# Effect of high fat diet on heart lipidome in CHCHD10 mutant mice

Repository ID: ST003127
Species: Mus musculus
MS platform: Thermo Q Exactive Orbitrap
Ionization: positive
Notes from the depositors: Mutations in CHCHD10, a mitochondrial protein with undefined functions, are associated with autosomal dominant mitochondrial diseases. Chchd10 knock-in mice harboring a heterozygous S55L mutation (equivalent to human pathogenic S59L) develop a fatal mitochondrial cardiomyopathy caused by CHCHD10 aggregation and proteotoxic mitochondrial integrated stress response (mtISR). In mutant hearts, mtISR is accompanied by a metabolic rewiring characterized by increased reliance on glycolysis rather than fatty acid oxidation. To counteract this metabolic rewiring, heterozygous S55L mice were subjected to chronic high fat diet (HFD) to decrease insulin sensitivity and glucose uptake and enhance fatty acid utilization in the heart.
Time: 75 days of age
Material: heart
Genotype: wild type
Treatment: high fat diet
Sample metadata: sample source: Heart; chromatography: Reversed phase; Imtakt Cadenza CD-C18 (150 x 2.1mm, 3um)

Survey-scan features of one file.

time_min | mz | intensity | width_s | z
13.80 | 905.5131 | 2.0e6 | 12 | 1
13.80 | 623.5021 | 1.8e6 | 12 | 1
13.80 | 599.5022 | 1.1e6 | 12 | 1
13.80 | 883.5308 | 1.1e6 | 12 | -
13.80 | 927.4948 | 6.7e5 | 12 | 1
13.80 | 771.5151 | 3.8e5 | 11 | 1
13.82 | 788.5420 | 1.2e6 | 12 | 1
13.84 | 880.5828 | 4.7e6 | 13 | 1
13.84 | 836.5201 | 9.6e5 | 12 | 1
13.86 | 675.5420 | 6.6e6 | 12 | 1
13.86 | 678.5054 | 1.5e6 | 15 | 1
13.86 | 697.5239 | 9.1e5 | 12 | 1
13.92 | 826.5338 | 2.0e6 | 29 | 1
13.92 | 926.5758 | 4.7e5 | 12 | 1
13.94 | 931.5290 | 3.6e5 | 12 | 1
13.94 | 1020.7896 | 3.3e5 | 12 | 1
14.02 | 817.4944 | 4.5e5 | 11 | 1
14.04 | 795.5129 | 1.3e6 | 12 | 1
14.04 | 790.5586 | 1.3e6 | 13 | 1
14.04 | 339.2884 | 7.7e5 | 14 | 1
14.04 | 337.2727 | 6.9e5 | 13 | 1
14.04 | 773.5302 | 6.5e5 | 12 | 1
14.06 | 762.5052 | 9.0e5 | 13 | 1
14.12 | 808.5099 | 2.5e6 | 13 | 1
14.12 | 911.5115 | 4.6e5 | 29 | -
14.14 | 850.5916 | 7.4e5 | 11 | -
14.14 | 889.6202 | 5.6e5 | 7 | -
14.14 | 851.2462 | 5.6e5 | 5 | 1
14.14 | 1039.4829 | 3.6e5 | 4 | -
14.16 | 937.5261 | 6.9e6 | 17 | 1
14.16 | 723.5372 | 2.1e6 | 9 | 1
14.16 | 776.5170 | 9.8e5 | 9 | 1
14.16 | 728.5212 | 8.5e5 | 9 | -
14.16 | 954.5041 | 8.3e5 | 7 | -
14.16 | 875.6088 | 6.6e5 | 3 | -
14.16 | 932.4925 | 6.5e5 | 9 | -
14.16 | 972.5071 | 6.0e5 | 6 | -
14.16 | 800.5777 | 5.7e5 | 7 | -
14.16 | 922.5431 | 4.7e5 | 3 | -
14.18 | 920.5369 | 3.0e6 | 16 | -
14.18 | 985.6742 | 1.2e6 | 19 | -
14.18 | 950.5234 | 1.0e6 | 3 | -
14.20 | 768.5528 | 7.1e5 | 19 | -
14.22 | 914.5206 | 9.8e5 | 19 | 1
14.22 | 887.5506 | 9.7e5 | 12 | -
14.23 | 921.5429 | 1.8e6 | 16 | -
14.23 | 849.5415 | 1.4e6 | 13 | 2
14.23 | 953.5007 | 1.3e6 | 19 | -
14.25 | 853.0510 | 5.1e6 | 12 | 1
14.25 | 841.5527 | 2.2e6 | 10 | 2
14.25 | 871.5241 | 1.5e6 | 16 | -
14.25 | 435.2625 | 3.3e5 | 9 | -
14.27 | 705.5509 | 1.4e6 | 10 | -
14.29 | 830.6327 | 6.7e6 | 15 | 1
14.29 | 834.5256 | 4.1e6 | 10 | 1
14.29 | 910.5062 | 9.7e5 | 17 | -
14.29 | 986.6753 | 8.5e5 | 17 | -
14.29 | 989.5356 | 7.1e5 | 17 | -
14.31 | 434.7599 | 1.1e6 | 7 | -
14.31 | 889.6190 | 8.2e5 | 14 | -
14.31 | 826.5914 | 7.9e5 | 34 | -
14.31 | 874.6037 | 7.3e5 | 22 | -
14.31 | 922.5443 | 4.2e5 | 7 | -
14.33 | 861.5375 | 1.5e6 | 19 | -
14.33 | 939.5299 | 9.8e5 | 9 | -
14.33 | 950.5227 | 5.3e5 | 9 | -
14.37 | 736.4911 | 1.3e6 | 13 | -
14.39 | 888.6218 | 1.3e6 | 14 | -
14.39 | 972.4986 | 4.7e5 | 7 | -
14.39 | 856.5081 | 3.5e5 | 7 | -
14.41 | 802.5342 | 2.5e6 | 22 | 1
14.41 | 774.5647 | 8.4e5 | 10 | 1
14.41 | 388.3412 | 7.1e5 | 97 | -
14.41 | 822.5641 | 3.3e5 | 13 | -
14.43 | 903.4936 | 1.7e6 | 9 | 1
14.43 | 897.4848 | 1.5e6 | 10 | 1
14.43 | 818.5083 | 6.8e5 | 21 | 1
14.45 | 623.5019 | 4.0e5 | 14 | 1
14.47 | 738.5061 | 6.6e5 | 13 | -
14.49 | 812.5199 | 6.7e6 | 13 | 1
14.49 | 827.5985 | 3.8e5 | 16 | 1
14.51 | 765.5198 | 4.3e5 | 15 | 1
14.53 | 783.5629 | 1.2e6 | 20 | -
14.53 | 834.5000 | 9.7e5 | 9 | 1
14.53 | 739.5088 | 3.9e5 | 10 | 1
14.54 | 923.4993 | 2.1e6 | 13 | 1
14.54 | 930.6041 | 1.0e6 | 13 | 1
14.54 | 770.5100 | 8.5e5 | 11 | 1
14.54 | 850.5911 | 4.0e5 | 20 | 1
14.56 | 929.5101 | 2.1e6 | 15 | 1
14.56 | 906.5979 | 7.1e5 | 11 | 1
14.56 | 798.5626 | 5.9e5 | 13 | 1
14.56 | 800.4603 | 4.6e5 | 11 | -
14.58 | 945.4840 | 3.8e5 | 13 | 1
14.58 | 840.5747 | 3.6e5 | 9 | 1
14.58 | 338.3406 | 3.5e5 | 58 | -
14.60 | 752.5183 | 2.6e6 | 13 | 1
14.60 | 826.5340 | 2.0e6 | 12 | 1
14.60 | 784.4861 | 1.6e6 | 13 | 1
14.60 | 762.5407 | 1.3e6 | 11 | 1
14.60 | 842.5058 | 5.6e5 | 12 | 1
14.60 | 339.2885 | 3.9e5 | 13 | 1
14.62 | 880.5827 | 5.7e6 | 12 | 1
14.62 | 768.4925 | 6.0e5 | 13 | 1
14.64 | 1014.4892 | 3.7e5 | 14 | -
14.66 | 834.5993 | 6.7e5 | 14 | -
14.68 | 430.3751 | 2.1e6 | 14 | 1
14.68 | 838.5359 | 3.7e5 | 14 | -
14.70 | 928.5898 | 5.1e5 | 29 | 1
14.72 | 469.3641 | 3.8e5 | 8 | 1
14.74 | 429.3717 | 6.0e6 | 14 | -
14.78 | 814.5330 | 1.5e6 | 13 | 1
14.80 | 857.5152 | 3.6e6 | 11 | 1
14.80 | 879.4927 | 7.4e5 | 11 | 1
14.80 | 689.5567 | 3.4e5 | 14 | -
14.82 | 704.5211 | 3.3e6 | 13 | 1
14.82 | 835.5292 | 3.0e6 | 13 | 1
14.82 | 784.5130 | 1.2e6 | 12 | 1
14.84 | 575.5020 | 6.9e6 | 13 | 1
14.84 | 788.5574 | 1.3e6 | 12 | 1
14.84 | 864.6168 | 1.1e6 | 16 | -
14.84 | 686.1804 | 6.3e5 | 14 | 1
14.84 | 873.4824 | 5.9e5 | 13 | -
14.84 | 894.5404 | 4.4e5 | 9 | -
14.84 | 738.6464 | 3.9e5 | 14 | -
14.86 | 816.5450 | 6.6e5 | 11 | -
14.86 | 651.5331 | 4.6e5 | 21 | -
14.88 | 913.5254 | 4.5e6 | 14 | 1
14.88 | 829.0519 | 2.6e6 | 10 | -
14.88 | 806.4661 | 2.5e6 | 13 | -
14.88 | 886.5061 | 8.8e5 | 12 | -
14.90 | 896.5339 | 2.0e6 | 12 | 1
14.90 | 817.5603 | 1.2e6 | 9 | -
14.90 | 372.3185 | 1.1e6 | 507 | -
14.90 | 825.5368 | 9.1e5 | 8 | 2
14.90 | 890.5223 | 8.6e5 | 12 | 1
14.90 | 865.6254 | 8.3e5 | 15 | -
14.90 | 961.6741 | 7.9e5 | 12 | -
14.90 | 850.6041 | 7.3e5 | 14 | -
14.90 | 965.5414 | 7.2e5 | 10 | -
14.90 | 948.5030 | 4.6e5 | 13 | -
14.90 | 909.4952 | 3.4e5 | 13 | -
14.92 | 810.5262 | 3.0e6 | 8 | 1
14.92 | 809.6811 | 4.8e5 | 13 | -
14.92 | 714.5057 | 4.0e5 | 17 | -
14.93 | 830.0532 | 5.9e5 | 12 | -
14.93 | 926.5243 | 4.7e5 | 9 | -
14.95 | 818.0535 | 8.3e5 | 12 | -
14.95 | 962.6756 | 6.5e5 | 13 | -
14.95 | 422.7610 | 5.4e5 | 12 | -
14.95 | 905.5064 | 5.2e5 | 8 | -
14.95 | 1015.6361 | 5.2e5 | 8 | -
14.95 | 899.4992 | 5.1e5 | 13 | -
14.95 | 887.5091 | 5.1e5 | 17 | -
14.95 | 549.4870 | 4.3e5 | 8 | -
14.97 | 861.5446 | 3.6e6 | 13 | 1
14.97 | 883.5292 | 3.2e6 | 12 | 1
14.97 | 832.5144 | 3.6e5 | 10 | -
15.01 | 841.5543 | 6.8e5 | 13 | -
15.03 | 794.5059 | 1.2e6 | 15 | -
15.03 | 863.5538 | 7.6e5 | 14 | -
15.03 | 816.5174 | 3.7e5 | 7 | -
15.03 | 940.5464 | 3.4e5 | 14 | -
15.05 | 764.5568 | 4.4e6 | 12 | 1
15.05 | 870.5372 | 2.2e6 | 15 | 1
15.05 | 784.5865 | 6.0e5 | 12 | -
15.05 | 802.5914 | 3.5e5 | 9 | -
15.05 | 755.5386 | 3.4e5 | 16 | -
15.07 | 647.5009 | 1.8e6 | 12 | 1
15.07 | 890.6432 | 5.2e5 | 13 | 1
15.07 | 847.6051 | 4.0e5 | 6 | -
15.09 | 826.4757 | 5.7e6 | 12 | 1
15.09 | 599.5019 | 1.6e6 | 12 | 1
15.09 | 626.2132 | 1.2e6 | 16 | 1
15.09 | 844.4382 | 4.4e5 | 12 | -
15.09 | 866.5893 | 3.5e5 | 6 | -
15.09 | 712.4878 | 3.4e5 | 8 | -
15.11 | 482.4557 | 9.5e5 | 12 | 1
15.11 | 610.5760 | 7.2e5 | 12 | -
15.13 | 778.5347 | 3.8e6 | 31 | 1
15.13 | 802.5344 | 2.1e6 | 17 | 1
15.13 | 464.4453 | 1.8e6 | 12 | -
15.13 | 465.4494 | 1.1e6 | 12 | 1
15.13 | 504.4376 | 7.8e5 | 10 | 1
15.13 | 889.6415 | 6.1e5 | 13 | -
15.13 | 818.5086 | 5.9e5 | 17 | -
15.13 | 771.5168 | 4.6e5 | 14 | -
15.15 | 721.5839 | 4.4e6 | 12 | 1
15.15 | 832.4843 | 2.4e6 | 15 | 1
15.15 | 792.5157 | 2.4e6 | 14 | 1
15.15 | 840.5458 | 5.9e5 | 17 | -
15.15 | 814.4964 | 5.1e5 | 13 | 1
15.15 | 917.4606 | 4.7e5 | 12 | 1
15.15 | 876.6244 | 3.4e5 | 10 | -
15.17 | 711.5396 | 4.9e6 | 11 | 1
15.17 | 366.3722 | 1.2e6 | 12 | 1
15.17 | 743.5662 | 7.1e5 | 9 | 1
15.17 | 834.5259 | 6.3e5 | 14 | -
15.17 | 692.5203 | 5.5e5 | 13 | 1
15.17 | 848.4567 | 4.3e5 | 14 | -
15.17 | 746.5119 | 3.5e5 | 15 | -
15.17 | 643.4540 | 3.4e5 | 14 | -
15.19 | 850.5920 | 1.8e6 | 16 | 1
15.19 | 826.5945 | 1.1e6 | 23 | 1
15.19 | 727.5132 | 8.4e5 | 11 | 1
15.19 | 939.5401 | 6.7e5 | 17 | -
15.19 | 639.5005 | 4.7e5 | 17 | 1
15.19 | 766.5357 | 3.9e5 | 20 | -
15.21 | 819.5125 | 3.9e5 | 13 | -
15.23 | 791.5740 | 9.2e5 | 21 | 1
15.23 | 824.5760 | 4.9e5 | 21 | -
15.23 | 774.5625 | 3.8e5 | 14 | 1
15.25 | 638.4980 | 1.2e6 | 19 | -
15.25 | 447.3458 | 7.5e5 | 13 | 1
15.25 | 666.5299 | 4.3e5 | 14 | 1
15.26 | 760.4841 | 1.0e6 | 9 | 1
15.26 | 492.4038 | 3.4e5 | 9 | 1
15.28 | 738.5055 | 5.4e6 | 13 | 1
15.28 | 863.5102 | 6.1e5 | 17 | -
15.30 | 1087.6826 | 6.7e5 | 11 | 1
15.30 | 894.5414 | 3.4e5 | 13 | -
15.32 | 889.5265 | 3.5e6 | 14 | 1
15.32 | 738.5412 | 1.1e6 | 10 | 1
15.32 | 810.6025 | 9.4e5 | 19 | 1
15.32 | 905.5033 | 7.1e5 | 15 | 1
15.34 | 782.5089 | 3.0e6 | 14 | -
15.34 | 840.6215 | 1.1e6 | 16 | 1
15.34 | 866.5218 | 6.5e5 | 12 | -
15.34 | 794.0561 | 5.1e5 | 9 | -
15.34 | 764.5153 | 4.9e5 | 10 | -
15.34 | 1195.8290 | 4.8e5 | 6 | -
15.34 | 888.7115 | 4.5e5 | 10 | 1
15.34 | 991.6356 | 4.1e5 | 9 | -
15.34 | 902.5259 | 3.7e5 | 9 | -
15.34 | 863.5567 | 3.5e5 | 14 | -
15.36 | 872.5352 | 1.4e6 | 14 | 1
15.36 | 786.5282 | 8.1e5 | 12 | 1
15.36 | 937.6764 | 7.8e5 | 14 | 1
15.36 | 875.6357 | 4.8e5 | 14 | -
15.36 | 923.4946 | 3.6e5 | 14 | -
15.36 | 784.5131 | 3.6e5 | 16 | -
15.36 | 1196.3325 | 3.3e5 | 5 | -
15.38 | 868.5293 | 1.4e6 | 14 | 1
15.38 | 805.0501 | 1.1e6 | 12 | -
15.38 | 718.5371 | 7.6e5 | 31 | -
15.38 | 851.5517 | 6.9e5 | 13 | -
15.38 | 862.5072 | 5.0e5 | 13 | -
15.40 | 569.5403 | 1.3e6 | 13 | -
15.40 | 867.5203 | 5.2e5 | 10 | -
15.40 | 760.5589 | 4.8e5 | 14 | -
15.40 | 941.5362 | 4.6e5 | 13 | -
15.40 | 924.5052 | 4.0e5 | 13 | -
15.42 | 844.5805 | 5.8e5 | 14 | 1
15.42 | 328.3025 | 4.6e5 | 8 | -
15.42 | 991.4848 | 3.3e5 | 10 | -
15.44 | 762.5062 | 3.2e6 | 13 | 1
15.44 | 846.5971 | 8.5e5 | 14 | -
15.44 | 861.5449 | 7.2e5 | 12 | -
15.46 | 838.5336 | 6.3e5 | 10 | 1
15.48 | 688.4894 | 4.2e5 | 14 | 1
15.48 | 836.6149 | 3.5e5 | 9 | 1
15.50 | 704.5220 | 9.5e5 | 14 | 1
15.50 | 533.4147 | 6.6e5 | 21 | -
15.50 | 724.6298 | 5.6e5 | 12 | 1
15.54 | 792.5767 | 2.8e6 | 12 | 1
15.54 | 715.5748 | 6.3e5 | 15 | 1
15.54 | 848.6396 | 3.9e5 | 8 | 1
15.56 | 785.4693 | 2.4e6 | 12 | 1
15.56 | 791.4790 | 2.2e6 | 12 | 1
15.56 | 618.5115 | 7.0e5 | 19 | 1
15.56 | 1046.6589 | 5.3e5 | 12 | 1
15.56 | 807.4541 | 4.1e5 | 11 | 1
15.58 | 720.4955 | 1.5e6 | 11 | 1
15.58 | 904.5864 | 1.5e6 | 14 | 1
15.58 | 1167.7026 | 1.4e6 | 15 | 1
15.58 | 741.5545 | 1.3e6 | 23 | 1
15.58 | 627.5338 | 1.2e6 | 12 | 1
15.58 | 632.5275 | 1.1e6 | 22 | 1
15.58 | 909.5452 | 6.7e5 | 12 | 1
15.58 | 887.5610 | 6.3e5 | 13 | 1
15.58 | 742.4766 | 4.1e5 | 8 | 1
15.58 | 876.4554 | 3.9e5 | 12 | -
15.59 | 576.4663 | 2.0e6 | 20 | 1
15.59 | 553.3888 | 1.9e6 | 20 | 1
15.59 | 1197.7450 | 9.7e5 | 13 | 1
15.59 | 589.4602 | 4.5e5 | 14 | 1
15.61 | 569.3629 | 5.6e5 | 21 | 1
15.61 | 575.4444 | 5.0e5 | 22 | -
15.61 | 1189.6855 | 4.0e5 | 15 | 1
15.63 | 613.5183 | 1.2e6 | 12 | 1
15.63 | 895.5296 | 8.3e5 | 11 | 1
15.63 | 750.5041 | 7.8e5 | 11 | 1
15.65 | 890.5732 | 1.4e6 | 12 | 1
15.65 | 564.4283 | 1.1e6 | 19 | 1
15.65 | 773.5318 | 7.6e5 | 15 | -
15.65 | 592.4600 | 6.7e5 | 15 | 1
15.65 | 971.5772 | 3.8e5 | 14 | 1
15.67 | 601.5182 | 2.9e6 | 21 | 1
15.67 | 836.5153 | 9.1e5 | 11 | 1
15.67 | 728.6034 | 8.7e5 | 16 | 1
15.67 | 852.4940 | 3.4e5 | 9 | 1
15.69 | 816.5882 | 5.6e6 | 13 | 1
15.69 | 814.5362 | 5.1e6 | 12 | 1
15.69 | 788.5572 | 3.8e6 | 15 | 1
15.69 | 795.5154 | 1.6e6 | 16 | 1
15.69 | 822.5985 | 1.1e6 | 15 | 1
15.69 | 569.3840 | 4.7e5 | 15 | 1
15.69 | 710.5924 | 4.5e5 | 13 | 1
15.71 | 1163.7402 | 5.4e5 | 13 | -
15.71 | 774.5354 | 3.3e5 | 19 | -
15.73 | 714.5059 | 1.2e6 | 13 | 1
15.73 | 548.5396 | 4.5e5 | 13 | 1
15.73 | 902.8138 | 3.3e5 | 6 | -
15.75 | 802.4768 | 3.0e6 | 9 | 1
15.75 | 880.5812 | 1.1e6 | 11 | 1
15.75 | 777.6108 | 7.6e5 | 12 | 1
15.75 | 623.5022 | 7.1e5 | 12 | 1
15.75 | 809.4890 | 6.2e5 | 11 | -
15.75 | 810.5311 | 5.0e5 | 13 | 1
15.77 | 777.5350 | 5.8e6 | 13 | -
15.77 | 778.5374 | 4.9e6 | 13 | 1
15.77 | 740.5578 | 2.1e6 | 13 | -
15.77 | 746.5118 | 9.1e5 | 15 | -
15.77 | 793.5075 | 8.9e5 | 10 | -
15.77 | 794.5105 | 8.5e5 | 12 | -
15.77 | 750.5621 | 7.3e5 | 10 | 1
15.77 | 1164.7416 | 3.7e5 | 12 | 1
15.79 | 754.5494 | 2.1e6 | 14 | -
15.79 | 759.5633 | 1.0e6 | 13 | -
15.79 | 798.5017 | 4.3e5 | 8 | -
15.81 | 820.5832 | 1.9e6 | 16 | 1
15.81 | 826.5943 | 1.8e6 | 13 | 1
15.81 | 797.5280 | 9.4e5 | 7 | 1
15.81 | 876.6213 | 3.6e5 | 6 | -
15.83 | 800.5793 | 9.9e5 | 9 | -
15.83 | 840.5869 | 4.2e5 | 6 | -
15.85 | 870.5378 | 5.1e6 | 8 | 1
15.85 | 776.5576 | 3.1e6 | 10 | -
15.85 | 812.5155 | 2.0e6 | 7 | -
15.85 | 766.5708 | 1.6e6 | 8 | -
15.85 | 339.2885 | 1.6e6 | 10 | 1
15.85 | 939.5421 | 1.4e6 | 5 | 1
15.85 | 775.5438 | 8.3e5 | 9 | -
15.85 | 892.5710 | 5.1e5 | 9 | -
15.87 | 776.5217 | 3.6e6 | 15 | -
15.87 | 832.6657 | 2.3e6 | 6 | -
15.87 | 832.6478 | 1.8e6 | 6 | -
15.87 | 913.5236 | 1.8e6 | 5 | -
15.87 | 915.5363 | 5.5e5 | 3 | -
15.89 | 896.5328 | 9.5e5 | 5 | -
15.89 | 447.1161 | 6.2e5 | 13 | -
15.91 | 429.0883 | 1.1e6 | 9 | -
15.91 | 864.6180 | 7.0e5 | 6 | -
15.93 | 817.5599 | 1.6e6 | 6 | -
15.94 | 445.1194 | 5.5e6 | 14 | 1
15.94 | 818.0540 | 2.5e6 | 18 | -
15.94 | 464.1434 | 1.5e6 | 7 | -
15.98 | 790.5712 | 5.1e6 | 14 | 1
15.98 | 462.1456 | 3.8e6 | 18 | -
15.98 | 601.5184 | 3.0e6 | 9 | -
15.98 | 463.1457 | 2.0e6 | 13 | -
16.06 | 569.5399 | 2.7e6 | 10 | -
16.08 | 742.5614 | 6.7e6 | 10 | 1
16.08 | 806.7130 | 4.3e6 | 16 | -
16.08 | 825.5373 | 1.6e6 | 9 | -
16.14 | 627.5343 | 1.8e6 | 13 | -
16.14 | 765.5596 | 1.5e6 | 14 | -
16.15 | 814.5353 | 2.4e6 | 9 | -
16.15 | 480.5489 | 1.2e6 | 12 | -
16.15 | 817.5608 | 1.1e6 | 14 | -
16.17 | 716.5591 | 6.7e5 | 10 | -
16.19 | 762.4994 | 1.8e6 | 10 | -
16.21 | 829.0552 | 1.8e6 | 10 | -
16.21 | 864.6187 | 9.3e5 | 13 | -
16.23 | 870.5360 | 3.8e6 | 10 | 1
16.23 | 933.5448 | 3.5e6 | 10 | 1
16.23 | 764.5560 | 2.8e6 | 13 | -
16.23 | 831.5598 | 2.1e6 | 21 | -
16.23 | 802.5926 | 1.2e6 | 10 | -
16.23 | 931.6021 | 9.1e5 | 6 | -
16.23 | 818.5639 | 6.8e5 | 15 | -
16.23 | 575.5021 | 6.2e5 | 5 | -
16.25 | 842.0614 | 8.2e5 | 6 | -
16.25 | 890.5230 | 8.0e5 | 5 | -
16.25 | 776.5817 | 5.9e5 | 9 | -
16.27 | 841.5572 | 1.7e6 | 12 | -
16.27 | 531.4075 | 1.5e6 | 21 | -
16.27 | 896.5354 | 1.1e6 | 8 | -
16.27 | 714.5069 | 9.3e5 | 14 | -
16.29 | 778.5744 | 4.3e6 | 12 | 1
16.29 | 794.5084 | 4.0e6 | 9 | 1
16.29 | 884.6109 | 2.0e6 | 10 | 1
16.29 | 913.5248 | 1.8e6 | 9 | 1
16.29 | 847.5282 | 4.5e5 | 5 | -
16.31 | 798.5950 | 3.8e5 | 12 | -
16.33 | 792.5892 | 5.8e6 | 13 | 1
16.33 | 728.5174 | 5.0e6 | 9 | 1
16.33 | 744.4925 | 1.1e6 | 7 | 1
16.33 | 718.5345 | 7.7e5 | 8 | -
16.33 | 810.5338 | 7.0e5 | 5 | -
